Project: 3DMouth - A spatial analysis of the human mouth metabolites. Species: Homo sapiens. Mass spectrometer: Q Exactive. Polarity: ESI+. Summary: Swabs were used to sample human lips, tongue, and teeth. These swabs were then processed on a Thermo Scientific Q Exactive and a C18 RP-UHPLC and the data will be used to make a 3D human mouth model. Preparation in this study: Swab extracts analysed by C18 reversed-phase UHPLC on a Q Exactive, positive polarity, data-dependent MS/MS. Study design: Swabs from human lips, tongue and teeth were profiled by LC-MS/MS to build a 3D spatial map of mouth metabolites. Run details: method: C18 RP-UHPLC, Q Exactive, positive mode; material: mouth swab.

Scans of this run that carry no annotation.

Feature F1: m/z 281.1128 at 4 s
83.0867 | 3
89.0602 | 32
107.0706 | 30
147.0573 | 12
149.0724 | 4
150.0280 | 3
175.0502 | 17
193.0620 | 7
193.0970 | 32
219.0764 | 100
220.0637 | 2
220.0832 | 13
228.1792 | 2
237.0909 | 39
238.0920 | 3

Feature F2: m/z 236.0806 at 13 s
84.9604 | 13
87.0453 | 2
111.0458 | 7
115.9655 | 3
155.0704 | 21
163.0300 | 8
169.9352 | 16
173.0831 | 5
183.9148 | 20
185.9305 | 8
191.9749 | 7
201.9258 | 29
203.9388 | 19
212.9484 | 4
213.9225 | 100
214.0875 | 4
214.9263 | 11
214.9906 | 3
219.9329 | 14
230.9565 | 10
231.9337 | 18
236.0803 | 25

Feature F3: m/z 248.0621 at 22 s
84.0822 | 2
84.9602 | 14
88.0408 | 2
98.9769 | 2
100.0772 | 2
102.9706 | 3
114.0916 | 36
115.0964 | 7
116.0710 | 3
116.0989 | 4
116.9864 | 3
118.0865 | 100
120.9823 | 2
132.1019 | 10
147.0158 | 3
158.9984 | 2
168.0043 | 2
172.9523 | 5
177.0080 | 3
189.0271 | 2
190.9659 | 2
212.9182 | 2
221.0332 | 4
222.0560 | 3
224.9324 | 3
232.0723 | 3
240.0660 | 3
242.9065 | 5
243.0046 | 3
248.0621 | 13

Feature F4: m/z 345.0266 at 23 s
102.0928 | 9
112.8972 | 3
132.1032 | 2
136.9334 | 7
152.0579 | 2
154.9417 | 30
155.0714 | 5
160.1352 | 2
171.9698 | 2
172.9524 | 100
173.0825 | 3
180.0609 | 3
190.9626 | 39
217.1103 | 2
265.0626 | 5
274.9030 | 2
280.8593 | 3
282.8593 | 2
298.8282 | 3
322.9702 | 12
328.0005 | 50
328.8351 | 3
329.0074 | 5
340.9875 | 7
345.0256 | 22

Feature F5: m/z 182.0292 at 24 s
80.9456 | 2
90.9482 | 4
113.9640 | 50
116.9665 | 16
123.0443 | 2
130.9819 | 19
131.9742 | 28
136.0758 | 6
141.9586 | 8
144.9975 | 14
155.9744 | 2
156.9974 | 8
158.0169 | 5
159.0131 | 100
159.9692 | 12
160.0136 | 11
161.0092 | 4
165.0542 | 2
172.9523 | 5
175.0078 | 2

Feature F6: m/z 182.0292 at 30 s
80.9457 | 2
90.9481 | 3
113.9640 | 45
116.9665 | 14
130.9820 | 18
131.9742 | 25
136.0757 | 6
141.9586 | 8
144.9975 | 14
155.9747 | 3
156.9975 | 8
158.0170 | 4
159.0131 | 100
159.9691 | 12
160.0136 | 11
161.0092 | 4
165.0543 | 3

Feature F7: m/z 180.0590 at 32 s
111.9689 | 2
114.9712 | 2
115.9700 | 1
116.9663 | 5
121.0651 | 1
121.0761 | 1
123.0917 | 1
128.9865 | 1
129.9787 | 1
129.9858 | 1
130.9819 | 10
135.0916 | 1
136.0757 | 1
137.0708 | 1
138.0663 | 1
138.0911 | 1
143.0025 | 1
144.0012 | 1
144.9975 | 5
147.0791 | 2
149.0710 | 3
156.9978 | 3
157.0178 | 6
158.0170 | 6
158.9773 | 2
159.0131 | 39
163.0504 | 1
163.0866 | 11
164.0899 | 1
165.0354 | 5
174.9850 | 3
176.9817 | 1
180.0590 | 100

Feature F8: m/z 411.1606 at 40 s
90.9402 | 2
217.0696 | 24
235.8273 | 2
411.1620 | 100

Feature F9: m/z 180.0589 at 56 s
111.9687 | 5
116.9678 | 4
119.0502 | 1
121.0653 | 3
121.0775 | 2
123.0427 | 1
123.0934 | 2
124.0506 | 2
124.0770 | 1
128.9881 | 2
129.9801 | 3
129.9875 | 2
130.9820 | 14
137.0720 | 1
139.9837 | 1
140.9668 | 1
142.0623 | 1
147.0809 | 2
149.0710 | 7
149.1086 | 1
156.9833 | 2
157.9838 | 1
158.9768 | 12
159.0149 | 2
163.0502 | 4
165.0354 | 5
174.9848 | 8
176.9812 | 4
180.0590 | 100

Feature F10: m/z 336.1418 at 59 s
87.0458 | 2
145.0755 | 3
184.1731 | 3
214.0619 | 11
310.7053 | 3
336.1426 | 100

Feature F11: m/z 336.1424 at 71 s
105.8591 | 1
135.0172 | 1
147.9455 | 1
192.9493 | 1
214.0583 | 10
300.1900 | 1
319.1213 | 2
336.1429 | 100

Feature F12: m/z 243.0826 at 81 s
111.0455 | 4
114.0916 | 100
115.0951 | 6
155.0704 | 8
158.1176 | 23
214.0588 | 9
228.0773 | 3

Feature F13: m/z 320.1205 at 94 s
87.0452 | 100
155.0727 | 79
278.8928 | 64
288.8859 | 61
303.0970 | 98

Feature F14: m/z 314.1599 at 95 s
89.0612 | 3
102.0917 | 27
103.0404 | 2
106.0655 | 6
108.0697 | 5
123.0918 | 100
123.1184 | 6
124.0953 | 8
149.0710 | 25
150.0762 | 3
166.0975 | 7
167.1202 | 5
192.0771 | 3
193.0973 | 3
271.1552 | 4
314.1606 | 5

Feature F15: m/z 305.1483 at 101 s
111.0450 | 31
127.0778 | 29
145.0748 | 47
155.0724 | 100
173.0829 | 34
202.1460 | 39
215.9014 | 30
217.1088 | 42
253.8843 | 28
263.9080 | 45

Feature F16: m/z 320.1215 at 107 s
87.0452 | 2
88.0768 | 1
125.1092 | 1
141.1508 | 1
155.0718 | 1
188.0813 | 2
214.0607 | 2
225.0855 | 1
232.0713 | 3
303.0973 | 3
320.1214 | 100

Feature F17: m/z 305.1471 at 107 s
89.0606 | 23
100.0767 | 27
101.0607 | 23
145.0652 | 19
145.0756 | 100
155.0718 | 44
173.0809 | 19
253.8839 | 31
263.9080 | 28

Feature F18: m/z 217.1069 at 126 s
83.0497 | 14
83.0861 | 7
85.0652 | 3
87.0445 | 4
89.0240 | 2
89.0602 | 8
101.0601 | 14
111.0443 | 51
112.0475 | 5
113.0600 | 2
123.0917 | 3
127.0756 | 5
129.0548 | 21
134.0965 | 41
135.0999 | 8
149.0709 | 3
155.0702 | 100
156.0736 | 11
158.0962 | 2
173.0809 | 72
174.0843 | 8
194.9433 | 15
199.0969 | 9
201.0652 | 4
201.1022 | 8
217.1066 | 78

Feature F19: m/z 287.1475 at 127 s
90.9781 | 4
114.0917 | 12
140.0724 | 4
145.0752 | 3
155.0721 | 2
158.1198 | 29
214.0586 | 61
215.0643 | 8
215.0851 | 7
237.9125 | 2
263.9090 | 4
270.1259 | 1
287.1475 | 100

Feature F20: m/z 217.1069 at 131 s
83.0497 | 15
83.0870 | 9
85.0661 | 3
87.0446 | 4
89.0247 | 3
89.0603 | 8
101.0602 | 13
111.0443 | 59
111.0820 | 3
112.0490 | 3
113.0613 | 3
127.0757 | 5
129.0547 | 22
134.0964 | 76
135.0999 | 11
147.0673 | 2
149.0725 | 2
155.0702 | 100
156.0737 | 12
173.0809 | 69
174.0847 | 7
175.0525 | 3
194.9465 | 17
199.0967 | 8
201.1055 | 7
212.9570 | 3
217.1100 | 82

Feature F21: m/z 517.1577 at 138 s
273.0642 | 3
301.0593 | 100
302.0627 | 15
319.0699 | 34
320.0736 | 5

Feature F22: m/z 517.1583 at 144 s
229.0380 | 2
273.0641 | 3
301.0591 | 100
302.0625 | 15
319.0697 | 34
320.0734 | 5

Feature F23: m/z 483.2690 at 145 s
83.0861 | 20
121.0761 | 3
123.0918 | 2
149.0709 | 13
167.0815 | 100
168.0851 | 10
193.0971 | 3
249.1595 | 11
250.1630 | 2

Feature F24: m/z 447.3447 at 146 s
87.0455 | 4
89.0602 | 65
90.0561 | 4
90.0645 | 10
103.0758 | 73
104.0791 | 13
133.0860 | 43
134.0895 | 9
147.1016 | 23
148.1069 | 7
163.0296 | 4
172.1335 | 11
177.1122 | 10
182.1906 | 31
183.1961 | 4
229.0414 | 4
254.2117 | 17
273.0645 | 6
301.0267 | 6
301.0591 | 100
319.0697 | 36
429.2776 | 6
430.2711 | 6

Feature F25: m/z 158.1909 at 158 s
78.9977 | 5
88.9689 | 11
89.9402 | 3
90.9482 | 18
91.0235 | 2
97.0080 | 26
99.0443 | 2
102.0336 | 2
105.9352 | 3
106.9923 | 22
107.9507 | 12
108.9585 | 6
111.0383 | 2
111.0452 | 2
113.9639 | 11
114.0915 | 5
114.9718 | 8
119.0020 | 2
123.0919 | 2
123.9454 | 2
124.0464 | 4
125.0027 | 62
125.9611 | 19
128.9509 | 66
129.9532 | 2
131.9743 | 9
133.0516 | 1
135.9454 | 34
137.0119 | 2
137.0540 | 5
146.0593 | 4
146.9613 | 55
147.9636 | 2
149.0709 | 10
153.9559 | 30
158.1903 | 100

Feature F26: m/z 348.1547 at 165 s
89.0594 | 1
133.0852 | 1
157.0836 | 3
175.0449 | 6
188.0795 | 24
189.0826 | 2
202.1072 | 1
214.0586 | 3
232.0692 | 48
233.0726 | 6
331.1253 | 2
348.1544 | 100

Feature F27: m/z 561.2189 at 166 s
89.0602 | 27
107.0706 | 49
108.0738 | 2
147.0551 | 3
149.0708 | 2
175.0501 | 7
193.0608 | 6
193.0971 | 21
194.1005 | 3
219.0763 | 100
220.0796 | 13
237.0868 | 58
238.0900 | 8
281.1129 | 39
282.1161 | 7

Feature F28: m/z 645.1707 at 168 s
84.9601 | 3
100.9914 | 3
119.0018 | 7
137.0122 | 4
145.0170 | 7
163.0277 | 69
164.0313 | 3
181.0383 | 20
191.0227 | 100
192.0259 | 6
209.0332 | 16
365.0654 | 98
366.0685 | 18
383.0760 | 19
384.0795 | 4

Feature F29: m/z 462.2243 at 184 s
106.0655 | 3
108.0685 | 4
123.0919 | 100
124.0954 | 8
149.0709 | 27
150.0746 | 3
155.0702 | 3
166.0975 | 5
167.1177 | 2
192.0766 | 5
271.1551 | 14
272.1580 | 3
297.1345 | 6
314.1609 | 7
419.2198 | 2

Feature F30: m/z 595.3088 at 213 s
123.0917 | 1
595.3094 | 100

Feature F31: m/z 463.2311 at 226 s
83.0498 | 1
89.0610 | 1
103.0767 | 1
111.0444 | 2
123.0919 | 8
129.0562 | 1
133.0661 | 1
149.0707 | 3
155.0701 | 3
159.0937 | 1
161.0708 | 4
172.0628 | 1
173.0811 | 2
187.0865 | 5
217.0606 | 3
217.1067 | 1
219.0799 | 1
231.0765 | 2
249.0636 | 1
249.0868 | 17
267.1018 | 1
268.0831 | 1
271.1553 | 1
273.0965 | 1
293.1128 | 2
297.1373 | 1
313.1178 | 4
315.1335 | 3
331.1279 | 2
341.1196 | 2
359.1240 | 3
377.1336 | 5
403.1501 | 9
421.1607 | 4
447.1746 | 1
463.2303 | 100

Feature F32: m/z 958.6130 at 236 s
84.0822 | 2
87.0446 | 4
89.0602 | 13
103.0757 | 100
104.0802 | 6
117.0913 | 7
123.0933 | 3
131.1084 | 2
133.0860 | 7
147.1015 | 40
148.1067 | 2
177.1148 | 3
191.1308 | 2
217.1105 | 2
219.0797 | 3

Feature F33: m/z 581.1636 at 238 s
111.0442 | 3
145.0166 | 3
155.0701 | 11
163.0276 | 22
173.0808 | 3
181.0381 | 6
193.0969 | 2
207.0540 | 4
217.1069 | 3
251.0799 | 100
252.0833 | 10
255.0537 | 6
259.1074 | 8
273.0642 | 23
274.0683 | 2
291.0750 | 4
317.0904 | 5
361.1166 | 64
362.1198 | 12
581.1641 | 17

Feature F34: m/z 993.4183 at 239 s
83.0497 | 3
89.0602 | 11
101.0613 | 2
107.0706 | 25
111.0443 | 17
123.0932 | 2
129.0547 | 4
155.0702 | 48
156.0736 | 4
173.0808 | 36
174.0841 | 3
175.0506 | 3
193.0638 | 3
199.0965 | 5
217.1069 | 75
218.1102 | 9
219.0763 | 100
220.0796 | 12
237.0878 | 3
261.1331 | 18
263.1022 | 5
268.0829 | 2
281.1129 | 39
282.1157 | 5
323.1697 | 7
325.1392 | 10
391.1498 | 7
435.1756 | 7
447.3448 | 2
479.2034 | 2
496.1844 | 2
497.2126 | 28
498.2181 | 7

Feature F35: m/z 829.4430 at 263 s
81.0704 | 3
83.0497 | 7
87.0446 | 5
89.0602 | 30
101.0601 | 3
109.0651 | 5
111.0443 | 18
113.0599 | 2
127.0755 | 5
129.0547 | 5
133.0859 | 15
137.0597 | 9
155.0702 | 100
156.0736 | 8
173.0808 | 37
174.0843 | 3
177.1121 | 2
181.0858 | 4
199.0964 | 7
217.1069 | 26
218.1103 | 3
261.1331 | 13
305.1589 | 3
389.1803 | 8
433.2067 | 7
477.2327 | 5
521.2612 | 2

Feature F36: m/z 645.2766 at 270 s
83.0497 | 5
89.0602 | 11
107.0706 | 19
111.0443 | 28
129.0547 | 5
149.0709 | 60
155.0702 | 100
156.0736 | 11
167.0816 | 6
173.0809 | 29
175.0503 | 6
175.0865 | 9
193.0971 | 50
194.1003 | 6
215.1180 | 5
217.1070 | 60
218.1101 | 7
219.0763 | 81
220.0796 | 10
231.1127 | 6
233.1283 | 5
241.0970 | 11
255.1337 | 9
259.1076 | 26
261.1332 | 8
277.1548 | 8
281.1131 | 20
303.1335 | 8
321.1444 | 9
323.1138 | 6
347.1598 | 8
365.1704 | 58
366.1736 | 13
391.1479 | 5
435.1758 | 7
645.2764 | 13

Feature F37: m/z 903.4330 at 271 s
83.0497 | 6
111.0443 | 18
127.0755 | 4
129.0547 | 6
149.0709 | 17
155.0702 | 100
156.0736 | 9
173.0808 | 29
174.0842 | 3
175.0503 | 5
175.0866 | 5
193.0971 | 23
194.1004 | 2
199.0962 | 4
213.1021 | 9
215.1177 | 4
217.1069 | 37
218.1104 | 4
231.1127 | 7
241.0968 | 4
255.1334 | 3
259.1075 | 32
260.1107 | 5
261.1333 | 10
303.1336 | 5
365.1703 | 18
366.1739 | 4
389.1802 | 5
433.2065 | 20
434.2100 | 4
475.2058 | 2
477.2330 | 3
581.2709 | 4
649.3063 | 8
650.3113 | 3
903.4318 | 2

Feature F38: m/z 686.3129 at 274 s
83.0497 | 5
89.0602 | 4
107.0706 | 4
111.0443 | 16
127.0754 | 4
129.0547 | 5
155.0702 | 100
156.0735 | 9
173.0808 | 42
174.0841 | 4
175.0501 | 3
193.0970 | 3
199.0966 | 4
201.0657 | 4
217.1069 | 50
218.1104 | 6
219.0763 | 71
220.0796 | 9
237.0867 | 9
261.1330 | 20
262.1365 | 3
263.1025 | 6
281.1128 | 11
325.1389 | 6
345.1540 | 3
389.1803 | 25
390.1834 | 5
391.1478 | 4
433.2068 | 12
434.2101 | 3
435.1751 | 9
436.1791 | 3
477.2324 | 8
651.2757 | 3
669.2859 | 23
670.2900 | 10

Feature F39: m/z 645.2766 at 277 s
83.0497 | 6
89.0602 | 12
107.0705 | 23
111.0443 | 28
149.0709 | 65
150.0746 | 6
155.0702 | 100
156.0735 | 9
173.0809 | 37
175.0502 | 9
175.0864 | 11
193.0971 | 56
194.1003 | 7
213.1020 | 9
215.1177 | 6
217.1069 | 76
218.1104 | 9
219.0763 | 92
220.0796 | 12
231.1125 | 7
241.0968 | 10
255.1338 | 10
259.1075 | 37
260.1109 | 7
261.1331 | 12
277.1544 | 6
281.1129 | 27
303.1335 | 8
321.1443 | 8
323.1137 | 14
347.1599 | 6
365.1703 | 59
366.1737 | 14
391.1492 | 7
435.1754 | 8
645.2757 | 12

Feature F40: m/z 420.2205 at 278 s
83.0497 | 17
84.0530 | 6
101.0601 | 17
102.0635 | 6
111.0443 | 51
112.0477 | 22
113.0495 | 7
127.0755 | 6
129.0547 | 30
130.0580 | 13
131.0598 | 5
147.0652 | 8
148.0686 | 4
155.0703 | 100
156.0736 | 65
157.0752 | 45
158.0781 | 7
173.0809 | 70
174.0842 | 52
175.0857 | 46
176.0891 | 6
183.1014 | 5
184.1049 | 4
185.1071 | 3
217.1070 | 32
218.1104 | 33
219.1122 | 40
220.1150 | 7
227.1277 | 4
228.1313 | 4
229.1332 | 5
346.1574 | 7
347.1596 | 26
348.1625 | 7
375.1908 | 5
420.2200 | 19
